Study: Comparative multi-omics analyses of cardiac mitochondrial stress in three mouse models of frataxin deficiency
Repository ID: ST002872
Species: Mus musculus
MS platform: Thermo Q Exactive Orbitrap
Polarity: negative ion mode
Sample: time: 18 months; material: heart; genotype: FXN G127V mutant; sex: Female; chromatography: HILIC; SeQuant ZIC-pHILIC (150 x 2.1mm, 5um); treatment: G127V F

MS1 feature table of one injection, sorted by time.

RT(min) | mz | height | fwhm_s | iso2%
10.13 | 199.170 | 3.2e4 | 21 | -
10.13 | 206.067 | 3.1e4 | 7 | -
10.13 | 381.132 | 2.9e4 | 8 | -
10.13 | 190.026 | 2.6e4 | 23 | -
10.13 | 202.987 | 2.6e4 | 15 | -
10.13 | 172.098 | 2.5e4 | 22 | -
10.13 | 149.987 | 2.2e4 | 6 | -
10.13 | 145.087 | 2.0e4 | 24 | -
10.15 | 309.131 | 1.7e5 | 12 | -
10.15 | 178.072 | 1.5e5 | 13 | -
10.15 | 108.020 | 7.1e4 | 23 | -
10.15 | 260.114 | 6.5e4 | 12 | -
10.15 | 149.061 | 5.7e4 | 86 | -
10.15 | 124.051 | 5.4e4 | 35 | -
10.15 | 215.039 | 4.2e4 | 8 | -
10.15 | 436.164 | 3.7e4 | 6 | -
10.15 | 76.012 | 2.6e4 | 24 | -
10.15 | 134.036 | 2.6e4 | 18 | -
10.15 | 155.010 | 2.5e4 | 33 | -
10.15 | 160.040 | 2.2e4 | 15 | -
10.15 | 253.987 | 2.1e4 | 13 | -
10.17 | 161.045 | 1.8e5 | 41 | -
10.17 | 323.079 | 1.6e5 | 8 | -
10.17 | 112.015 | 6.4e4 | 176 | -
10.17 | 271.102 | 4.5e4 | 11 | -
10.17 | 322.082 | 4.0e4 | 10 | -
10.17 | 135.020 | 3.3e4 | 17 | -
10.17 | 291.027 | 3.3e4 | 109 | -
10.17 | 190.018 | 3.1e4 | 8 | -
10.17 | 123.028 | 2.8e4 | 19 | -
10.17 | 268.104 | 2.4e4 | 13 | -
10.17 | 111.890 | 2.3e4 | 13 | -
10.17 | 208.061 | 2.3e4 | 16 | -
10.17 | 118.018 | 2.1e4 | 6 | -
10.17 | 225.062 | 2.1e4 | 11 | -
10.17 | 133.041 | 2.0e4 | 13 | -
10.17 | 170.043 | 2.0e4 | 7 | -
10.17 | 190.051 | 1.8e4 | 17 | -
10.17 | 106.041 | 1.7e4 | 12 | -
10.19 | 307.113 | 1.6e5 | 10 | -
10.19 | 226.039 | 1.1e5 | 16 | -
10.19 | 112.057 | 7.7e4 | 28 | -
10.19 | 215.092 | 7.3e4 | 17 | -
10.19 | 112.058 | 4.4e4 | 22 | -
10.19 | 154.018 | 3.9e4 | 10 | -
10.19 | 149.988 | 2.8e4 | 7 | -
10.19 | 113.060 | 2.7e4 | 12 | -
10.19 | 144.038 | 2.5e4 | 12 | -
10.19 | 200.054 | 2.5e4 | 10 | -
10.19 | 162.077 | 2.3e4 | 12 | -
10.19 | 114.002 | 2.2e4 | 15 | -
10.19 | 119.030 | 2.2e4 | 9 | -
10.19 | 119.025 | 1.5e4 | 12 | -
10.21 | 71.014 | 1.0e5 | 40 | -
10.21 | 331.113 | 6.2e4 | 6 | -
10.21 | 191.067 | 3.3e4 | 10 | -
10.21 | 97.004 | 3.1e4 | 21 | -
10.21 | 163.004 | 3.0e4 | 12 | -
10.21 | 154.011 | 2.8e4 | 16 | -
10.21 | 112.987 | 2.6e4 | 7 | -
10.21 | 188.035 | 2.2e4 | 13 | -
10.21 | 151.026 | 2.2e4 | 7 | -
10.21 | 192.066 | 1.9e4 | 14 | -
10.21 | 156.998 | 1.5e4 | 10 | -
10.23 | 242.052 | 1.6e5 | 13 | -
10.23 | 151.018 | 1.1e5 | 10 | -
10.23 | 288.076 | 1.0e5 | 6 | -
10.23 | 112.020 | 8.6e4 | 23 | -
10.23 | 238.050 | 7.3e4 | 10 | -
10.23 | 228.993 | 6.4e4 | 10 | -
10.23 | 239.040 | 6.2e4 | 7 | -
10.23 | 216.036 | 5.5e4 | 12 | -
10.23 | 160.061 | 4.9e4 | 13 | -
10.23 | 154.026 | 4.7e4 | 101 | -
10.23 | 236.065 | 4.6e4 | 6 | -
10.23 | 148.033 | 4.3e4 | 97 | -
10.23 | 146.966 | 3.3e4 | 5 | -
10.23 | 187.109 | 2.5e4 | 6 | -
10.23 | 175.061 | 2.3e4 | 5 | -
10.23 | 226.012 | 2.2e4 | 10 | -
10.23 | 128.030 | 2.0e4 | 10 | -
10.23 | 204.030 | 1.7e4 | 13 | -
10.25 | 226.996 | 1.6e5 | 11 | -
10.25 | 254.015 | 9.7e4 | 9 | -
10.25 | 191.056 | 8.1e4 | 37 | -
10.25 | 161.057 | 5.5e4 | 9 | -
10.25 | 116.972 | 4.6e4 | 9 | -
10.25 | 294.083 | 4.6e4 | 22 | -
10.25 | 109.007 | 4.0e4 | 9 | -
10.25 | 129.030 | 3.8e4 | 23 | -
10.25 | 160.025 | 3.4e4 | 23 | -
10.25 | 94.981 | 3.4e4 | 13 | -
10.25 | 236.005 | 3.0e4 | 9 | -
10.25 | 109.000 | 2.3e4 | 13 | -
10.27 | 208.985 | 9.8e4 | 7 | -
10.27 | 277.058 | 7.5e4 | 5 | -
10.27 | 190.014 | 6.8e4 | 34 | -
10.27 | 182.032 | 6.8e4 | 8 | -
10.27 | 270.102 | 6.2e4 | 17 | -
10.27 | 174.992 | 6.0e4 | 13 | -
10.27 | 150.001 | 4.0e4 | 13 | -
10.27 | 127.999 | 3.8e4 | 22 | -
10.27 | 170.997 | 3.5e4 | 13 | -
10.27 | 136.891 | 3.0e4 | 10 | -
10.27 | 327.057 | 3.0e4 | 13 | -
10.27 | 162.056 | 1.9e4 | 10 | -
10.27 | 201.113 | 1.8e4 | 10 | -
10.29 | 304.070 | 1.4e5 | 6 | -
10.29 | 279.077 | 1.3e5 | 6 | -
10.29 | 370.057 | 6.0e4 | 6 | -
10.29 | 273.000 | 6.0e4 | 6 | -
10.29 | 335.050 | 5.6e4 | 7 | -
10.29 | 411.983 | 5.2e4 | 30 | -
10.29 | 89.028 | 2.9e4 | 9 | -
10.29 | 143.021 | 1.6e4 | 6 | -
10.31 | 303.058 | 6.9e4 | 6 | -
10.31 | 218.030 | 5.6e4 | 12 | -
10.31 | 101.035 | 3.7e4 | 27 | -
10.31 | 396.005 | 2.4e4 | 8 | -
10.31 | 173.045 | 2.4e4 | 8 | -
10.31 | 110.001 | 2.0e4 | 21 | -
10.31 | 111.045 | 1.9e4 | 10 | -
10.31 | 193.062 | 1.5e4 | 8 | -
10.34 | 316.034 | 5.9e4 | 6 | -
10.34 | 771.061 | 3.9e4 | 7 | -
10.34 | 164.000 | 3.7e4 | 7 | -
10.34 | 646.047 | 3.5e4 | 6 | -
10.34 | 394.102 | 3.5e4 | 15 | -
10.34 | 192.030 | 2.9e4 | 24 | -
10.34 | 87.045 | 2.8e4 | 58 | -
10.34 | 260.044 | 2.8e4 | 7 | -
10.34 | 298.023 | 2.0e4 | 7 | -
10.35 | 281.996 | 1.0e5 | 14 | -
10.35 | 279.053 | 9.6e4 | 6 | -
10.35 | 521.033 | 8.4e4 | 28 | -
10.35 | 154.051 | 7.9e4 | 146 | -
10.35 | 165.067 | 3.9e4 | 73 | -
10.35 | 129.092 | 3.8e4 | 22 | -
10.35 | 112.022 | 3.5e4 | 31 | -
10.35 | 205.071 | 2.6e4 | 8 | -
10.37 | 134.894 | 9.9e4 | 14 | -
10.37 | 266.019 | 8.9e4 | 12 | -
10.37 | 106.980 | 7.6e4 | 6 | -
10.37 | 211.001 | 3.6e4 | 10 | -
10.37 | 175.025 | 3.3e4 | 17 | -
10.39 | 130.042 | 5.4e4 | 133 | -
10.41 | 185.082 | 5.5e4 | 129 | -
10.43 | 874.594 | 1.7e5 | 5 | -
10.43 | 128.002 | 8.5e4 | 11 | -
10.43 | 176.035 | 7.8e4 | 20 | -
10.43 | 128.046 | 7.7e4 | 28 | -
10.43 | 346.990 | 7.2e4 | 18 | -
10.43 | 331.012 | 2.8e4 | 18 | -
10.45 | 253.013 | 8.5e4 | 15 | -
10.45 | 253.022 | 7.2e4 | 12 | -
10.45 | 166.051 | 6.9e4 | 428 | -
10.47 | 376.032 | 8.7e4 | 12 | -
10.47 | 999.608 | 7.5e4 | 20 | -
10.49 | 106.981 | 1.7e5 | 16 | -
10.49 | 937.102 | 1.3e5 | 9 | -
10.49 | 404.056 | 1.2e5 | 9 | -
10.49 | 125.999 | 1.2e5 | 8 | -
10.49 | 93.972 | 7.7e4 | 12 | -
10.49 | 124.343 | 7.5e4 | 11 | -
10.49 | 111.947 | 3.7e4 | 12 | -
10.49 | 83.233 | 3.6e4 | 9 | -
10.51 | 125.998 | 1.5e5 | 15 | -
10.51 | 123.673 | 1.2e5 | 11 | -
10.51 | 83.234 | 5.4e4 | 11 | -
10.51 | 80.965 | 2.1e4 | 11 | -
10.53 | 128.007 | 1.4e5 | 15 | -
10.53 | 503.043 | 6.4e4 | 9 | -
10.53 | 97.125 | 3.2e4 | 9 | -
10.55 | 249.004 | 1.2e5 | 9 | -
10.55 | 813.086 | 1.1e5 | 12 | -
10.55 | 507.089 | 7.4e4 | 12 | -
10.57 | 288.120 | 8.7e4 | 13 | -
10.57 | 938.100 | 8.5e4 | 15 | -
10.59 | 382.074 | 1.3e5 | 9 | -
10.59 | 291.131 | 1.3e5 | 13 | -
10.59 | 415.102 | 9.8e4 | 14 | -
10.59 | 124.036 | 9.3e4 | 15 | -
10.59 | 292.058 | 7.9e4 | 13 | -
10.59 | 81.953 | 6.6e4 | 19 | -
10.59 | 107.025 | 5.1e4 | 12 | -
10.59 | 119.055 | 4.5e4 | 8 | -
10.59 | 290.088 | 2.8e4 | 12 | -
10.61 | 112.047 | 1.0e5 | 13 | -
10.61 | 127.003 | 7.3e4 | 33 | -
10.61 | 173.082 | 7.2e4 | 17 | -
10.61 | 166.014 | 6.5e4 | 12 | -
10.61 | 188.104 | 5.6e4 | 9 | -
10.61 | 413.134 | 5.3e4 | 13 | -
10.63 | 227.065 | 8.5e4 | 10 | -
10.63 | 128.046 | 6.8e4 | 6 | -
10.63 | 124.999 | 6.1e4 | 8 | -
10.63 | 572.079 | 5.1e4 | 10 | -
10.63 | 189.030 | 4.8e4 | 17 | -
10.63 | 273.000 | 4.2e4 | 10 | -
10.65 | 433.113 | 6.5e4 | 8 | -
10.65 | 99.020 | 6.3e4 | 125 | -
10.65 | 127.034 | 6.0e4 | 31 | -
10.65 | 298.023 | 4.0e4 | 7 | -
10.65 | 115.051 | 3.7e4 | 12 | -
10.65 | 101.072 | 3.5e4 | 20 | -
10.65 | 125.900 | 3.5e4 | 7 | -
10.65 | 113.989 | 3.2e4 | 4 | -
10.67 | 98.036 | 9.1e4 | 29 | -
10.67 | 167.046 | 3.5e4 | 8 | -
10.67 | 218.006 | 3.2e4 | 12 | -
10.67 | 192.030 | 2.9e4 | 8 | -
10.67 | 896.075 | 2.8e4 | 7 | -
10.69 | 150.019 | 7.4e4 | 425 | -
10.69 | 131.090 | 3.5e4 | 18 | -
10.69 | 103.036 | 3.1e4 | 13 | -
10.69 | 174.992 | 3.1e4 | 5 | -
10.69 | 97.029 | 2.3e4 | 10 | -
10.71 | 646.047 | 4.0e4 | 6 | -
10.71 | 432.129 | 3.1e4 | 8 | -
10.71 | 150.001 | 3.1e4 | 12 | -
10.71 | 171.139 | 3.1e4 | 13 | -
10.71 | 181.091 | 2.8e4 | 10 | -
10.73 | 343.124 | 1.3e5 | 13 | -
10.73 | 163.015 | 4.1e4 | 115 | -
10.73 | 254.015 | 3.9e4 | 7 | -
10.73 | 129.032 | 3.7e4 | 7 | -
10.73 | 73.569 | 3.0e4 | 10 | -
10.73 | 164.994 | 2.4e4 | 10 | -
10.73 | 94.980 | 2.1e4 | 7 | -
10.75 | 425.568 | 1.5e5 | 14 | -
10.75 | 912.129 | 1.3e5 | 6 | -
10.75 | 210.044 | 1.3e5 | 11 | -
10.75 | 320.065 | 6.6e4 | 8 | -
10.75 | 130.039 | 6.6e4 | 34 | -
10.75 | 154.087 | 5.7e4 | 121 | -
10.75 | 406.120 | 5.5e4 | 10 | -
10.75 | 184.061 | 5.4e4 | 43 | -
10.75 | 391.021 | 4.3e4 | 7 | -
10.75 | 137.892 | 4.0e4 | 22 | -
10.75 | 270.101 | 3.8e4 | 13 | -
10.75 | 171.041 | 2.2e4 | 6 | -
10.75 | 196.061 | 2.2e4 | 8 | -
10.77 | 466.123 | 1.6e5 | 15 | -
10.77 | 137.986 | 1.5e5 | 23 | -
10.77 | 110.976 | 1.3e5 | 8 | -
10.77 | 183.035 | 9.6e4 | 11 | -
10.77 | 127.999 | 7.0e4 | 10 | -
10.77 | 242.034 | 6.5e4 | 10 | -
10.77 | 297.972 | 6.4e4 | 11 | -
10.77 | 134.025 | 4.9e4 | 31 | -
10.77 | 326.064 | 4.4e4 | 6 | -
10.77 | 206.049 | 3.8e4 | 11 | -
10.77 | 321.049 | 3.7e4 | 7 | -
10.77 | 254.034 | 3.3e4 | 11 | -
10.77 | 99.045 | 2.5e4 | 11 | -
10.79 | 72.993 | 1.5e5 | 29 | -
10.79 | 231.098 | 1.0e5 | 18 | -
10.79 | 183.963 | 7.3e4 | 15 | -
10.79 | 197.033 | 7.3e4 | 7 | -
10.79 | 210.983 | 7.3e4 | 21 | -
10.79 | 307.115 | 7.0e4 | 17 | -
10.79 | 162.041 | 6.8e4 | 16 | -
10.79 | 80.965 | 6.8e4 | 8 | -
10.79 | 245.114 | 6.5e4 | 8 | -
10.79 | 228.009 | 6.3e4 | 19 | -
10.79 | 216.994 | 6.2e4 | 21 | -
10.79 | 122.976 | 6.2e4 | 22 | -
10.79 | 132.900 | 6.0e4 | 22 | -
10.79 | 186.052 | 5.7e4 | 8 | -
10.79 | 311.038 | 5.4e4 | 10 | -
10.79 | 160.025 | 4.8e4 | 25 | -
10.79 | 217.108 | 3.7e4 | 6 | -
10.79 | 108.020 | 3.5e4 | 14 | -
10.79 | 140.986 | 3.5e4 | 11 | -
10.79 | 165.067 | 3.3e4 | 12 | -
10.79 | 232.014 | 3.2e4 | 6 | -
10.81 | 195.040 | 1.6e5 | 11 | -
10.81 | 195.060 | 1.4e5 | 10 | -
10.81 | 112.040 | 1.0e5 | 30 | -
10.81 | 88.988 | 9.2e4 | 22 | -
10.81 | 258.065 | 8.9e4 | 10 | -
10.81 | 809.096 | 8.6e4 | 12 | -
10.81 | 73.570 | 6.0e4 | 11 | -
10.81 | 277.051 | 5.9e4 | 15 | -
10.81 | 267.072 | 5.3e4 | 10 | -
10.81 | 244.023 | 5.2e4 | 13 | -
10.81 | 160.061 | 4.5e4 | 16 | -
10.81 | 77.567 | 4.3e4 | 5 | -
10.81 | 217.072 | 4.0e4 | 7 | -
10.81 | 172.001 | 3.9e4 | 11 | -
10.81 | 146.013 | 2.7e4 | 8 | -
10.81 | 175.025 | 2.7e4 | 13 | -
10.81 | 220.082 | 2.5e4 | 12 | -
10.83 | 260.089 | 1.4e5 | 11 | -
10.83 | 95.025 | 1.1e5 | 25 | -
10.83 | 237.007 | 1.0e5 | 11 | -
10.83 | 264.109 | 7.9e4 | 13 | -
10.83 | 169.020 | 7.1e4 | 10 | -
10.83 | 135.945 | 6.9e4 | 23 | -
10.83 | 425.049 | 6.7e4 | 8 | -
10.83 | 203.092 | 6.0e4 | 10 | -
10.83 | 132.043 | 5.6e4 | 8 | -
10.83 | 172.061 | 3.5e4 | 12 | -
10.83 | 162.031 | 3.4e4 | 24 | -
10.83 | 187.072 | 3.4e4 | 6 | -
10.83 | 115.023 | 2.7e4 | 16 | -
10.83 | 163.061 | 2.7e4 | 7 | -
10.85 | 226.012 | 1.8e5 | 19 | -
10.85 | 211.001 | 1.6e5 | 11 | -
10.85 | 300.039 | 1.4e5 | 23 | -
10.85 | 214.996 | 1.4e5 | 22 | -
10.85 | 993.653 | 9.9e4 | 7 | -
10.85 | 259.118 | 9.9e4 | 12 | -
10.85 | 185.012 | 9.2e4 | 12 | -
10.85 | 299.025 | 7.9e4 | 15 | -
10.85 | 143.046 | 7.4e4 | 16 | -
10.85 | 215.092 | 6.4e4 | 16 | -
10.85 | 423.050 | 6.2e4 | 8 | -
10.85 | 147.041 | 6.0e4 | 12 | -
10.85 | 103.004 | 5.9e4 | 23 | -
10.85 | 259.051 | 5.4e4 | 10 | -
10.85 | 206.030 | 5.0e4 | 18 | -
10.85 | 179.020 | 4.9e4 | 23 | -
10.85 | 151.061 | 4.7e4 | 32 | -
10.85 | 212.970 | 4.6e4 | 7 | -
10.85 | 169.062 | 4.2e4 | 35 | -
10.85 | 83.014 | 3.6e4 | 17 | -
10.85 | 443.125 | 3.5e4 | 7 | -
10.85 | 231.044 | 3.4e4 | 6 | -
10.87 | 229.083 | 1.8e5 | 13 | -
10.87 | 275.054 | 1.8e5 | 13 | -
10.87 | 142.998 | 1.7e5 | 22 | -
10.87 | 720.060 | 1.7e5 | 12 | 39
10.87 | 331.072 | 1.2e5 | 15 | -
10.87 | 350.114 | 1.1e5 | 12 | -
10.87 | 176.056 | 1.1e5 | 16 | -
10.87 | 170.997 | 8.6e4 | 23 | -
10.87 | 215.033 | 8.1e4 | 16 | -
10.87 | 192.958 | 7.9e4 | 23 | -
10.87 | 112.015 | 6.7e4 | 93 | -
10.87 | 168.836 | 6.7e4 | 16 | -
10.87 | 256.050 | 5.7e4 | 15 | -
10.87 | 121.041 | 5.6e4 | 16 | -
10.87 | 280.955 | 5.4e4 | 5 | -
10.87 | 170.911 | 5.4e4 | 16 | -
10.87 | 176.981 | 4.7e4 | 23 | -
10.87 | 255.018 | 4.6e4 | 13 | -
10.87 | 243.098 | 4.6e4 | 13 | -
10.87 | 154.934 | 4.5e4 | 13 | -
10.87 | 112.988 | 4.4e4 | 22 | -
10.87 | 158.040 | 4.3e4 | 8 | -
10.87 | 152.936 | 4.3e4 | 15 | -
10.87 | 112.048 | 4.1e4 | 13 | -
10.87 | 286.912 | 4.0e4 | 6 | -
10.87 | 229.997 | 3.9e4 | 17 | -
10.87 | 177.030 | 3.9e4 | 26 | -
10.87 | 184.986 | 3.4e4 | 21 | -
10.87 | 144.006 | 3.3e4 | 19 | -
10.87 | 300.086 | 3.1e4 | 7 | -
10.87 | 130.998 | 3.1e4 | 16 | -
10.87 | 250.986 | 2.8e4 | 8 | -
10.87 | 178.072 | 2.3e4 | 8 | -
10.89 | 257.054 | 1.6e5 | 13 | -
10.89 | 85.029 | 1.3e5 | 33 | -
10.89 | 255.233 | 1.2e5 | 288 | -
10.89 | 662.602 | 1.1e5 | 10 | -
10.89 | 254.882 | 1.1e5 | 10 | -
10.89 | 209.934 | 1.1e5 | 11 | -
10.89 | 132.030 | 8.8e4 | 18 | -
10.89 | 172.830 | 7.4e4 | 12 | -
10.89 | 151.076 | 6.9e4 | 11 | -
10.89 | 86.025 | 5.6e4 | 113 | -
10.89 | 339.063 | 5.0e4 | 6 | -
10.89 | 146.867 | 4.9e4 | 7 | -
10.89 | 142.014 | 4.7e4 | 32 | -
10.89 | 246.057 | 4.3e4 | 16 | -
10.89 | 324.123 | 4.1e4 | 6 | -
10.89 | 144.870 | 4.0e4 | 10 | -
10.89 | 116.046 | 4.0e4 | 11 | -
10.89 | 211.931 | 3.9e4 | 7 | -
10.89 | 173.045 | 3.8e4 | 83 | -
10.89 | 75.022 | 3.5e4 | 12 | -
10.89 | 169.098 | 3.2e4 | 12 | -
10.89 | 172.958 | 3.1e4 | 7 | -
10.89 | 217.083 | 3.0e4 | 10 | -
10.91 | 92.928 | 1.8e5 | 15 | -
10.91 | 163.025 | 1.6e5 | 77 | -
10.91 | 132.954 | 1.2e5 | 13 | -
10.91 | 148.061 | 1.1e5 | 18 | -
10.91 | 170.833 | 1.1e5 | 12 | -
10.91 | 321.130 | 1.0e5 | 10 | -
10.91 | 252.884 | 1.0e5 | 8 | -
10.91 | 154.869 | 9.2e4 | 11 | -
10.91 | 156.043 | 8.2e4 | 15 | -
10.91 | 168.914 | 7.0e4 | 16 | -
10.91 | 74.027 | 5.6e4 | 6 | -
10.91 | 259.093 | 5.1e4 | 10 | -
10.91 | 130.062 | 5.0e4 | 15 | -
10.91 | 183.006 | 4.3e4 | 17 | -
10.91 | 188.093 | 3.4e4 | 10 | -
